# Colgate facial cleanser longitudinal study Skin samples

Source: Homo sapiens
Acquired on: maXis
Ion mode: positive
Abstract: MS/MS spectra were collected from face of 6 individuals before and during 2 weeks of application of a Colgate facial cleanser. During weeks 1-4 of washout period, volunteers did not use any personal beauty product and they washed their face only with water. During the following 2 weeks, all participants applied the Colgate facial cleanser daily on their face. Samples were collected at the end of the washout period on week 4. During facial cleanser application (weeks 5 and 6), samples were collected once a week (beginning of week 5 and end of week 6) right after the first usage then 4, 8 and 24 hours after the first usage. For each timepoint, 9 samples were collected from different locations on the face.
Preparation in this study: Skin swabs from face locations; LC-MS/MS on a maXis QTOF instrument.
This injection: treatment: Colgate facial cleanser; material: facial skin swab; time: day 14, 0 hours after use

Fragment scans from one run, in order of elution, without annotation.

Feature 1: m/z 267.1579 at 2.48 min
mass/charge|Rel. Int.
121.0974|28
159.0825|20
175.0803|31
180.0847|42
188.0827|31
216.1005|24
226.7591|9
249.1139|100
249.1465|34
251.2377|21

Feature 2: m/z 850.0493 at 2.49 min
mass/charge|Rel. Int.
246.9209|4
543.9582|6
675.9761|10
807.9964|100
808.9996|21
850.0443|37

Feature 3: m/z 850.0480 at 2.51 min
mass/charge|Rel. Int.
431.9511|7
451.9497|5
523.9574|6
535.1458|5
543.9631|9
563.9650|10
655.9811|4
675.9783|18
695.9969|5
807.9991|100
809.0033|17
850.0422|56

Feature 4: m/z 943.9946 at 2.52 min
mass/charge|Rel. Int.
327.1226|6
343.0000|8
367.1017|7
447.0862|7
483.1761|24
484.1797|19
601.0745|7
641.0026|7
721.1393|8
757.1429|6
803.3958|7
803.4388|6
938.1595|6
943.9899|100

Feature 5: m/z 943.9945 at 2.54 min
mass/charge|Rel. Int.
85.0289|6
151.0382|5
247.0367|7
441.1946|4
475.1642|6
483.1862|41
484.1860|17
484.7765|5
485.1800|5
499.1536|6
629.1413|5
715.1683|6
922.0251|6
943.9874|100

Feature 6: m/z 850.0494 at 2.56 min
mass/charge|Rel. Int.
227.9236|5
319.9330|4
339.0044|4
563.9700|6
605.2274|5
655.9631|9
675.9807|16
808.0007|100
809.0010|16
850.0424|35

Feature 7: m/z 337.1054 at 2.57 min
mass/charge|Rel. Int.
165.0883|13
241.1063|11
244.1476|7
249.1165|21
249.1396|14
265.1414|9
278.1081|6
287.1539|6
295.1576|16
311.1862|12
317.1568|12
337.1093|100

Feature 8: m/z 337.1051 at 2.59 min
mass/charge|Rel. Int.
160.1102|7
173.0911|7
181.1553|6
191.1219|7
215.0333|11
240.9862|7
241.0975|6
274.1479|7
279.1143|6
293.1445|6
310.1011|6
321.2436|9
335.1518|14
337.1052|100

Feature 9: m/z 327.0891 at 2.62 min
mass/charge|Rel. Int.
83.0842|25
129.1017|30
135.1110|26
163.0383|49
175.0414|100
205.0486|49
221.0256|19
226.0713|20
266.2553|28
286.2854|19
307.2799|19
325.1530|49
325.2298|35
325.2744|21

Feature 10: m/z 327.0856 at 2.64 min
mass/charge|Rel. Int.
97.0941|12
110.0657|15
159.1001|15
163.0249|15
169.1058|13
171.0950|17
175.0419|100
182.0710|13
234.1578|13
249.0753|17
265.1436|16
281.1491|13
325.1653|17
327.0898|85

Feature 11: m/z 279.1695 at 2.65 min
mass/charge|Rel. Int.
86.0997|63
120.0818|100
135.0844|16
149.0139|18
166.0866|81
167.0898|26
177.1271|23
196.1735|36
233.1335|28
233.9878|19
239.1367|22
246.1021|17
255.0197|25
277.2177|26

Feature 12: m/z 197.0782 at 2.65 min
mass/charge|Rel. Int.
123.1191|15
197.0770|100

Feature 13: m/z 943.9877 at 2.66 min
mass/charge|Rel. Int.
237.8600|8
291.0946|11
401.0808|7
423.1340|8
433.4672|9
499.1790|8
541.3302|8
605.2226|7
619.1626|10
621.1651|9
654.2306|10
656.2109|8
689.1711|11
943.9892|100

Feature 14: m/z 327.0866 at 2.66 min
mass/charge|Rel. Int.
125.0607|21
163.0377|26
173.9877|11
177.0643|17
237.1639|18
237.2214|23
251.1270|23
283.1576|23
303.2875|16
308.0583|9
325.1708|23
325.1987|14
325.2723|14
327.0824|100

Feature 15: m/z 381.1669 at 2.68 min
mass/charge|Rel. Int.
121.0377|22
161.0904|25
179.0690|22
184.1413|25
185.0611|23
200.0648|20
207.0636|48
223.0931|34
228.0775|31
249.1510|27
318.8987|23
337.1750|21
364.2151|22
381.1639|100

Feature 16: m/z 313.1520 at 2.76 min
mass/charge|Rel. Int.
120.0812|61
121.0760|25
157.9661|38
183.0508|30
185.0958|30
237.0779|31
238.0374|32
247.0145|29
253.1532|24
259.0374|26
272.2716|39
294.0222|25
311.1523|36
313.1492|100

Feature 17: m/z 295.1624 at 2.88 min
mass/charge|Rel. Int.
151.0371|12
157.1002|15
163.0815|11
177.0975|12
185.0826|11
185.1434|13
188.9734|11
194.1243|19
221.0989|11
248.0758|16
249.0085|11
253.1295|15
277.1885|13
295.1649|100

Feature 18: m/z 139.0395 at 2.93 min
mass/charge|Rel. Int.
92.0601|15
98.9789|19
121.0270|21
139.0363|100

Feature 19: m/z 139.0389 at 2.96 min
mass/charge|Rel. Int.
91.8758|3
121.0316|36
139.0364|100

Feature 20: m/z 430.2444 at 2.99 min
mass/charge|Rel. Int.
121.0993|10
137.0640|16
144.0892|20
167.0724|15
177.0477|17
177.1125|11
203.0705|11
216.1221|61
231.0234|10
287.2010|11
298.1978|12
310.1595|13
366.1664|13
430.2392|100

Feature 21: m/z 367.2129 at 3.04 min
mass/charge|Rel. Int.
133.0872|87
147.1229|86
161.0618|91
195.1222|89
204.0080|58
218.1285|75
230.1083|72
236.1456|76
243.0242|70
301.0104|76
303.2317|87
309.1555|55
331.2159|58
365.1961|100

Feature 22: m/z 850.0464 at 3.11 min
mass/charge|Rel. Int.
175.9837|4
181.0499|4
248.9162|4
268.9249|4
319.9382|5
344.9191|4
543.9454|5
655.9652|6
675.9631|10
807.9940|100
808.9960|20
850.0384|40

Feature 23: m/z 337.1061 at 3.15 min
mass/charge|Rel. Int.
107.0471|10
254.9560|3
263.1329|7
269.1737|6
275.1996|8
277.1746|5
321.2302|7
335.1782|12
337.1090|100

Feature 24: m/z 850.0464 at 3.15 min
mass/charge|Rel. Int.
165.9472|5
245.9427|5
248.9162|5
299.9244|5
319.9382|8
340.9183|5
356.9643|6
359.9437|6
543.9615|9
563.9466|6
675.9811|10
808.0049|100
809.0205|17
850.0482|36

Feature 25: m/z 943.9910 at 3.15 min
mass/charge|Rel. Int.
187.0690|14
249.0506|18
258.9548|15
281.0916|17
309.1258|21
327.1152|13
354.1956|21
368.9846|15
446.1578|14
480.3949|22
566.9396|20
716.7713|21
857.0933|17
943.9937|100

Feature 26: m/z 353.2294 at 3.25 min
mass/charge|Rel. Int.
94.0356|8
98.0728|7
168.1130|6
179.0957|4
238.1086|6
269.0758|5
279.1248|4
302.1673|4
335.1759|6
335.2147|10
336.2268|5
351.1730|6
351.2119|26
353.2264|100

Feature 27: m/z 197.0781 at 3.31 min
mass/charge|Rel. Int.
142.9489|17
174.9826|14
197.0808|100

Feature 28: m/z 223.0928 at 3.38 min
mass/charge|Rel. Int.
163.0734|7
177.0914|5
183.0730|12
204.0714|14
223.0941|100

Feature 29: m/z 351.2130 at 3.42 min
mass/charge|Rel. Int.
126.0909|7
133.0854|8
213.1101|6
229.1766|5
235.0913|9
263.1607|7
277.1158|9
288.1859|6
293.1331|9
304.1810|4
304.2072|5
349.1557|5
349.2041|9
351.2113|100

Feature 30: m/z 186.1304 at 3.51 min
mass/charge|Rel. Int.
139.1076|15
150.8983|11
163.0094|4
163.1124|99
186.1301|100

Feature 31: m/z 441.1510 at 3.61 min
mass/charge|Rel. Int.
133.0988|56
193.1173|70
244.1526|85
322.2206|43
333.1660|72
337.2878|70
341.2378|49
344.6681|38
379.2079|31
396.2235|99
402.9242|66
421.2570|51
439.1892|92
439.2274|100

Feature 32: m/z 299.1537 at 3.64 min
mass/charge|Rel. Int.
111.9232|14
127.1069|37
139.1502|22
159.8636|10
205.1772|35
207.1138|34
238.1474|54
239.2376|27
257.2473|100
279.1427|46
283.1487|21
297.1508|82

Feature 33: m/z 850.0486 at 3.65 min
mass/charge|Rel. Int.
228.9126|5
271.9368|5
299.9243|5
348.9718|8
359.9603|5
563.9869|8
584.0023|5
655.9862|11
675.9872|6
695.9981|5
808.0056|100
809.0133|15
810.0123|6
850.0490|30

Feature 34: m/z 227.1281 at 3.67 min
mass/charge|Rel. Int.
93.0659|19
126.0631|11
135.1125|13
163.1096|11
164.1103|10
165.0811|7
181.1219|11
209.1114|9
209.1837|7
209.9820|14
227.1314|100

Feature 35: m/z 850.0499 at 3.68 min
mass/charge|Rel. Int.
173.9908|7
181.0506|7
269.9342|6
383.9429|7
440.0010|8
460.9746|7
543.9553|7
675.9903|11
695.9850|10
807.9199|8
807.9958|100
809.0117|20
809.9890|9
850.0407|30

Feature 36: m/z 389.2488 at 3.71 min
mass/charge|Rel. Int.
113.1307|12
149.0216|11
174.0819|10
207.1022|10
231.0778|11
231.1467|11
261.0854|12
286.1065|10
322.0833|12
343.2617|10
348.1873|10
361.1577|10
369.1397|15
389.2527|100

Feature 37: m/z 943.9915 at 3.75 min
mass/charge|Rel. Int.
161.0611|7
191.0717|8
219.0668|9
263.0267|13
335.1646|7
355.0250|8
374.9036|7
443.0467|13
497.1006|8
556.1308|8
868.2067|9
922.0168|14
923.2323|9
943.9902|100

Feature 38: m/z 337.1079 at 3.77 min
mass/charge|Rel. Int.
131.0785|18
222.0740|5
265.1832|13
270.1184|22
287.1461|16
291.1906|10
293.2212|14
303.1452|20
335.1708|46
335.1893|40
335.2497|13
337.1117|100

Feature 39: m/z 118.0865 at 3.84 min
mass/charge|Rel. Int.
76.3538|3
101.0234|12
118.0881|100

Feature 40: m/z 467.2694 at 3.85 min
mass/charge|Rel. Int.
99.0409|12
123.0453|13
129.0711|15
177.0619|15
184.0719|13
193.1068|17
215.0246|11
237.1557|16
247.2073|13
251.0878|14
323.1479|17
405.2113|11
465.2632|31
467.2717|100

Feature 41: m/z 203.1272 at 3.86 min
mass/charge|Rel. Int.
125.0978|33
157.1153|14
181.0064|14
203.1304|100

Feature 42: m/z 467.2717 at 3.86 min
mass/charge|Rel. Int.
167.0741|8
272.1716|6
289.0963|7
293.1371|6
309.1530|12
310.2467|10
339.2235|7
344.0381|6
424.2971|9
431.2433|9
449.2505|6
450.2529|7
465.2428|13
467.2706|100

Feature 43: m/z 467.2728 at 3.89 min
mass/charge|Rel. Int.
140.0537|15
162.0669|17
167.0718|17
187.1465|19
210.1866|16
225.1089|16
247.0426|21
247.0900|16
251.1294|28
263.1280|16
266.1799|19
299.1278|15
465.2618|23
467.2664|100

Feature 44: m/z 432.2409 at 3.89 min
mass/charge|Rel. Int.
153.1009|17
173.1224|14
191.0619|18
240.1003|27
243.1658|21
277.1433|15
292.1956|13
332.2217|15
341.2027|16
377.3222|15
414.2493|21
415.2292|19
417.2589|21
432.2464|100

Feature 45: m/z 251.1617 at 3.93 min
mass/charge|Rel. Int.
125.9059|5
136.0801|10
199.0046|8
215.1122|8
251.1610|100

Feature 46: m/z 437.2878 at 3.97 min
mass/charge|Rel. Int.
235.0945|8
255.1163|11
268.0751|9
278.2234|12
325.2046|12
374.1965|9
397.2628|7
399.1709|10
409.3204|9
419.2821|9
435.1677|8
435.2325|35
435.2711|34
437.2893|100

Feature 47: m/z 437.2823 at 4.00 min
mass/charge|Rel. Int.
107.0492|32
119.0837|27
185.1197|26
204.1671|23
225.1090|29
244.1327|24
251.1108|23
271.1024|24
292.1922|27
299.1960|24
393.2755|29
435.2672|100
435.3210|27
437.2859|39

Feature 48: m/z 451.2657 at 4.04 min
mass/charge|Rel. Int.
261.1158|11
267.1672|17
277.2220|10
312.1874|12
335.1824|28
336.1894|10
344.1174|11
357.2169|14
359.2462|14
377.1942|16
394.2275|12
449.2185|20
449.2549|19
451.2672|100

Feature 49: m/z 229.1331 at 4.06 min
mass/charge|Rel. Int.
159.0977|28
186.0762|12
193.1174|12
211.0847|6
214.1149|27
215.1186|13
229.1305|100

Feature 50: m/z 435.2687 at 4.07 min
mass/charge|Rel. Int.
167.1030|13
178.0546|13
183.0690|10
183.0963|9
202.1084|14
221.0837|15
221.1176|15
261.1152|13
277.2263|12
319.0922|9
392.1800|11
433.2131|9
433.2544|17
435.2726|100

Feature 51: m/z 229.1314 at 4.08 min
mass/charge|Rel. Int.
111.0951|100
167.1148|44
211.1284|91
214.1097|88

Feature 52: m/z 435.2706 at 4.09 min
mass/charge|Rel. Int.
165.1296|11
171.0458|10
173.0929|9
189.1070|11
209.0473|11
211.0929|12
227.1254|11
259.9731|13
373.2481|8
415.2342|12
419.2021|10
419.2507|13
433.2645|9
435.2707|100

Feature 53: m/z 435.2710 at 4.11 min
mass/charge|Rel. Int.
147.0637|17
167.0733|12
187.1153|16
213.1295|16
253.0168|11
257.1909|14
265.1461|15
295.1884|14
320.9214|19
321.1574|12
401.2203|15
417.2805|16
433.2157|17
435.2720|100

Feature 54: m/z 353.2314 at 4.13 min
mass/charge|Rel. Int.
165.0581|7
178.1245|6
207.1779|5
237.0755|7
264.1555|9
294.9971|8
295.2212|7
306.2043|7
329.1590|9
334.2039|5
351.1788|12
351.2247|11
351.2716|7
353.2277|100

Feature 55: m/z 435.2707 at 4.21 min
mass/charge|Rel. Int.
179.0679|15
247.1302|10
251.1695|12
288.0970|9
291.1922|11
369.1964|13
375.2250|12
399.2193|13
401.2241|9
417.1829|9
417.2605|14
433.1844|9
433.2503|19
435.2647|100

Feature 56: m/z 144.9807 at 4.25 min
mass/charge|Rel. Int.
121.9681|46
131.9579|15
144.9832|100

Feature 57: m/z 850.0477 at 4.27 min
mass/charge|Rel. Int.
228.9013|5
231.1092|5
239.0982|6
265.9383|7
340.9178|5
435.2012|5
583.9641|6
655.9894|11
675.9770|22
695.9854|7
808.0035|100
809.0052|21
810.0168|11
850.0540|64

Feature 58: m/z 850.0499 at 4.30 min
mass/charge|Rel. Int.
199.1095|5
201.0964|7
248.9195|7
307.1934|6
310.1221|6
319.9321|16
451.9573|10
484.2623|6
543.9587|15
583.9734|7
675.9789|21
808.0012|100
809.0023|13
850.0500|58

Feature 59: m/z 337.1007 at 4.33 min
mass/charge|Rel. Int.
236.0082|69
259.1064|47
269.1653|68
281.1189|32
285.1605|80
301.1924|85
319.1808|31
320.2601|49
331.2127|54
335.1843|100
335.2141|95

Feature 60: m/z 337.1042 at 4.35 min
mass/charge|Rel. Int.
147.1193|12
163.0827|15
183.8115|4
205.1629|18
233.0649|14
272.1705|11
277.1447|10
295.1900|8
319.2490|5
331.2193|11
332.2103|11
335.2276|8
335.2759|12
337.1003|100

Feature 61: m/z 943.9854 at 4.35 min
mass/charge|Rel. Int.
119.0459|79
152.0332|67
177.0504|76
181.0842|93
191.0795|100
212.0966|61
266.1052|79
318.1334|89
409.2166|68
500.2989|83
505.0943|63
525.3011|70
539.2778|59
592.3323|63

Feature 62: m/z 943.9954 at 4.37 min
mass/charge|Rel. Int.
204.0878|13
211.0877|13
224.1555|9
243.0475|15
273.0798|12
303.0736|10
424.1378|9
458.2708|9
462.9482|15
478.1631|8
514.3832|13
550.3320|10
659.0092|10
943.9871|100

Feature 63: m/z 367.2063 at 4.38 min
mass/charge|Rel. Int.
127.0777|31
161.0955|23
183.0584|21
191.0630|23
263.1268|25
300.8870|33
317.2019|22
323.1513|22
323.2135|36
352.2219|26
358.2437|31
365.1511|34
365.2364|41
367.2067|100

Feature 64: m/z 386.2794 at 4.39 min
mass/charge|Rel. Int.
174.1044|73
187.1179|100
192.0754|80
204.1516|67
212.1681|93
241.0862|68
252.9236|88
256.1862|70
266.0521|83
281.0968|90
293.2088|87
311.2202|77
367.2045|68
370.1520|77

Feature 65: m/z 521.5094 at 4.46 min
mass/charge|Rel. Int.
139.1080|20
169.0811|33
199.1348|25
204.9361|33
247.9385|26
261.1353|20
308.1183|37
346.1262|22
385.1181|19
419.2323|23
473.3015|23
480.5016|50
518.2750|22
519.3276|100

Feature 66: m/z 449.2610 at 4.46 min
mass/charge|Rel. Int.
99.0578|12
139.0543|17
156.0824|14
295.0463|10
319.2538|14
331.1499|11
339.1463|21
405.2673|10
413.2347|16
427.1112|14
431.2430|11
446.3152|13
447.2816|14
449.2623|100

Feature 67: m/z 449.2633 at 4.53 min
mass/charge|Rel. Int.
106.0714|12
107.0882|9
137.0635|8
157.1005|14
175.1218|13
209.0856|11
213.0435|10
241.1504|8
331.2346|11
339.2288|8
353.1852|10
430.2312|8
431.2635|10
449.2656|100

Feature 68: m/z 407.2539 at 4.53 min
mass/charge|Rel. Int.
111.0827|13
121.0385|12
139.0478|10
222.1767|4
271.1630|5
298.1875|10
303.1884|11
315.1871|10
319.1839|6
323.0311|10
373.2703|11
405.2249|20
405.2737|8
407.2541|100

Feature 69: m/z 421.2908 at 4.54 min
mass/charge|Rel. Int.
107.0854|13
139.0503|18
163.0761|13
191.1060|24
279.1956|11
367.2246|17
373.2371|9
403.2846|6
405.2296|4
419.2388|29
419.2729|28
421.2949|100

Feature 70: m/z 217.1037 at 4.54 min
mass/charge|Rel. Int.
193.9173|12
199.1188|15
201.0785|12
217.1048|100

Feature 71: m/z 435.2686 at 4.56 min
mass/charge|Rel. Int.
119.0837|9
127.0749|10
155.0424|10
159.1104|8
175.0720|11
188.9958|8
241.1529|8
255.1461|8
269.1052|8
335.1776|8
397.0508|9
397.1425|10
433.2335|10
435.2716|100

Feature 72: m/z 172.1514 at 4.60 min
mass/charge|Rel. Int.
95.0714|6
104.0726|17
114.0861|30
115.0830|5
128.1059|100
130.1138|13
131.9339|16
140.1089|15
154.1204|23
167.9484|17
168.1325|9
169.1390|8
170.1525|9
172.1540|16

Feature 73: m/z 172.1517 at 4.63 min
mass/charge|Rel. Int.
97.0627|26
104.0652|23
114.0874|29
115.0813|28
128.1073|61
142.1218|33
156.1346|19
172.1488|100

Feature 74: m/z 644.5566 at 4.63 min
mass/charge|Rel. Int.
240.2296|100
241.2348|13
343.2953|56
344.2918|11
365.2729|4

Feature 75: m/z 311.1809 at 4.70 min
mass/charge|Rel. Int.
125.0955|44
222.0537|57
251.1640|36
253.1361|69
254.1341|49
263.2279|67
275.2001|100
293.2027|45
294.1766|52

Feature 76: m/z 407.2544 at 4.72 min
mass/charge|Rel. Int.
153.0913|15
255.2031|13
261.1770|12
297.1756|11
301.1549|23
302.2082|17
355.2379|13
361.9946|13
387.2898|8
391.2989|14
391.3442|16
405.1950|14
405.2304|12
407.2545|100

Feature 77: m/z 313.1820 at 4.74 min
mass/charge|Rel. Int.
86.0969|7
149.0566|11
179.0775|5
179.1064|6
183.0731|6
203.1805|8
217.0499|4
224.1373|5
230.1423|7
256.2368|2
276.2422|5
295.2342|19
311.1949|9
313.1819|100

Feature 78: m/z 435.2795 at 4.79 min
mass/charge|Rel. Int.
127.1124|10
139.0499|16
146.0986|12
171.0982|10
173.1400|12
209.1557|12
234.1496|12
251.1262|10
282.2385|16
291.1590|14
330.2671|15
433.2579|26
433.2972|9
435.2810|100

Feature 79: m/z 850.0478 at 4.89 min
mass/charge|Rel. Int.
135.0866|5
236.9725|7
246.9174|5
255.1771|4
319.9425|7
451.9584|4
543.9745|8
563.9640|4
675.9874|17
696.3082|5
808.0018|100
809.0152|19
848.4585|4
850.0514|35

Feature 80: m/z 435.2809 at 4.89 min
mass/charge|Rel. Int.
118.0886|23
140.0559|13
167.0694|11
184.0699|9
243.9715|9
321.1576|10
345.2361|15
383.2805|11
392.2215|12
393.1782|9
417.2808|15
433.2160|9
433.3006|9
435.2841|100

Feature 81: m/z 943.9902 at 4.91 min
mass/charge|Rel. Int.
250.1227|12
272.9932|8
276.1969|10
316.2984|19
317.2928|13
327.1239|8
338.2685|27
394.1999|14
578.3146|9
655.3309|9
699.2212|9
784.4362|13
785.3068|10
943.9924|100

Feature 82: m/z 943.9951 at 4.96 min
mass/charge|Rel. Int.
124.1216|15
321.2214|8
381.2444|8
385.2431|7
413.2059|9
433.2510|7
475.2749|11
581.9647|8
644.1821|7
677.3735|11
776.1298|7
901.4717|9
924.5143|7
943.9891|100

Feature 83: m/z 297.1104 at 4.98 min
mass/charge|Rel. Int.
97.1002|12
114.0508|2
121.0977|8
142.0100|2
142.9338|4
142.9589|11
163.1416|8
217.2013|6
236.2376|5
239.2332|14
263.1948|7
279.2361|8
297.1099|100

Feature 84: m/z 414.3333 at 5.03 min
mass/charge|Rel. Int.
119.0884|21
147.1111|42
171.0398|11
173.1281|13
184.1328|11
239.0969|13
299.1627|10
311.1955|12
368.1448|13
375.2846|10
394.1570|10
395.1808|12
397.3145|10
414.3307|100

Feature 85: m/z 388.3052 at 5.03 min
mass/charge|Rel. Int.
109.1017|5
132.0618|14
201.1452|14
303.1900|15
308.1188|11
311.2203|13
350.2335|16
353.2911|16
371.1650|7
386.2243|6
388.3084|100

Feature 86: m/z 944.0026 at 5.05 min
mass/charge|Rel. Int.
125.0968|12
212.1345|17
283.1885|11
316.2887|16
336.2054|10
367.0356|13
379.2289|13
415.2448|17
461.2327|10
620.2917|13
658.1155|13
864.4735|18
942.4795|12
943.9909|100

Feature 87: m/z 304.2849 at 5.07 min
mass/charge|Rel. Int.
95.0848|6
180.1763|6
200.8204|6
225.1118|2
247.1494|5
267.1955|7
268.2672|8
284.1274|10
285.1394|4
286.2783|11
287.2019|3
304.2885|100

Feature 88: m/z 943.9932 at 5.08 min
mass/charge|Rel. Int.
188.1459|10
245.1566|9
255.0607|13
295.1785|10
299.1604|11
305.2874|12
332.2749|12
337.2038|13
399.1851|12
408.2094|10
552.3221|11
647.3311|10
743.3807|12
943.9930|100

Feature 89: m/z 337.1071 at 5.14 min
mass/charge|Rel. Int.
173.1293|18
186.1446|14
192.9635|22
235.1357|21
319.2933|14
321.0262|13
335.2242|62
337.1107|100

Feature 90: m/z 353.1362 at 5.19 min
mass/charge|Rel. Int.
89.0563|61
130.0527|44
163.1071|39
183.1725|53
184.1782|100
223.1713|47
243.1096|59
289.2292|61
304.1931|24
311.1209|62
333.2394|56
345.0365|67
351.1010|56
351.1465|19

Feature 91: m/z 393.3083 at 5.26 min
mass/charge|Rel. Int.
97.1062|34
112.0928|32
121.1103|48
133.0991|36
135.0511|45
150.0177|30
151.0717|23
173.0538|23
233.1164|22
290.2525|100
291.2652|32
335.3109|33
353.2014|31
391.2643|25
